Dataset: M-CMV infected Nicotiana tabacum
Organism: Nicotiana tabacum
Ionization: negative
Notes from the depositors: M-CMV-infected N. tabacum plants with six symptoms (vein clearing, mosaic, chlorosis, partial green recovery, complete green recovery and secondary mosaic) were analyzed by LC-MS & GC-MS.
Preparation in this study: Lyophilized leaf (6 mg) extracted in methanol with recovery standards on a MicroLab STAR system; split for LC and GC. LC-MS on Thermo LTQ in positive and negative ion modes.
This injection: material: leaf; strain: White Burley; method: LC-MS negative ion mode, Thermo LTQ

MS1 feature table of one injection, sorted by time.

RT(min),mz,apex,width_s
6.17,653.8,1.7e3,8
6.17,707.8,1.5e3,5
6.17,534.9,1.5e3,4
6.17,911.3,1.5e3,2
6.17,656.4,1.3e3,2
6.17,383.7,1.2e3,4
6.17,690.4,1.2e3,4
6.17,797.0,1.1e3,6
6.18,941.6,3.5e3,9
6.18,228.4,3.1e3,6
6.18,355.2,2.8e3,3
6.18,665.6,2.7e3,3
6.18,662.8,2.6e3,4
6.18,750.9,2.5e3,5
6.18,535.6,2.1e3,5
6.18,508.6,2.1e3,6
6.18,909.1,2.0e3,4
6.18,776.7,2.0e3,3
6.18,368.6,1.9e3,6
6.18,773.0,1.7e3,2
6.18,567.4,1.6e3,3
6.18,803.8,1.2e3,4
6.18,210.2,8.5e2,3
6.18,795.7,7.5e2,6
6.19,355.5,2.1e3,5
6.19,587.7,1.5e3,6
6.19,957.1,1.4e3,3
6.19,261.3,8.7e2,10
6.19,826.3,6.8e2,4
6.20,667.3,3.4e3,6
6.20,835.7,3.3e3,8
6.20,337.5,2.6e3,2
6.20,191.2,1.7e3,9
6.20,217.2,1.2e3,4
6.20,797.8,1.0e3,3
6.20,456.6,9.1e2,4
6.20,853.6,4.6e3,4
6.20,936.2,4.6e3,4
6.20,909.5,4.1e3,7
6.20,688.7,2.3e3,4
6.20,547.5,1.8e3,13
6.20,899.5,1.8e3,6
6.20,979.5,1.5e3,4
6.20,340.5,1.4e3,3
6.20,794.7,1.3e3,5
6.20,607.5,1.3e3,2
6.20,212.1,1.3e3,4
6.20,893.6,1.2e3,5
6.20,943.6,1.2e3,4
6.20,962.9,9.5e2,2
6.20,515.6,8.0e2,3
6.21,505.4,4.8e3,3
6.21,836.7,3.2e3,2
6.21,111.1,3.1e3,5
6.21,902.0,2.8e3,7
6.21,969.7,2.7e3,2
6.21,777.2,2.7e3,3
6.21,465.2,2.6e3,5
6.21,955.4,2.6e3,3
6.21,900.3,2.5e3,5
6.21,731.0,2.1e3,3
6.21,449.6,1.9e3,8
6.21,610.6,1.8e3,5
6.21,781.3,1.5e3,6
6.21,964.9,1.2e3,6
6.21,992.6,7.0e2,3
6.22,732.8,5.6e3,3
6.22,402.0,5.1e3,3
6.22,368.3,4.9e3,2
6.22,637.5,4.0e3,1
6.22,381.4,3.9e3,3
6.22,825.8,3.3e3,5
6.22,398.7,2.8e3,4
6.22,664.7,2.1e3,6
6.22,427.3,2.0e3,3
6.22,670.6,2.0e3,6
6.22,642.4,2.0e3,2
6.22,387.3,1.8e3,3
6.22,842.6,1.8e3,2
6.22,905.6,1.8e3,3
6.22,736.3,1.6e3,2
6.22,654.8,1.5e3,2
6.22,712.8,1.5e3,3
6.22,557.5,1.2e3,3
6.22,953.1,9.5e2,3
6.22,367.3,5.7e3,2
6.22,393.1,4.8e3,5
6.22,506.8,4.5e3,3
6.22,349.4,3.5e3,3
6.22,847.0,3.4e3,3
6.22,676.7,3.2e3,3
6.22,413.1,3.1e3,3
6.22,387.9,2.4e3,2
6.22,806.6,2.3e3,3
6.22,386.8,2.2e3,3
6.22,689.4,1.9e3,4
6.22,655.8,1.8e3,2
6.22,437.2,1.8e3,4
6.22,728.9,1.7e3,5
6.22,862.5,1.5e3,6
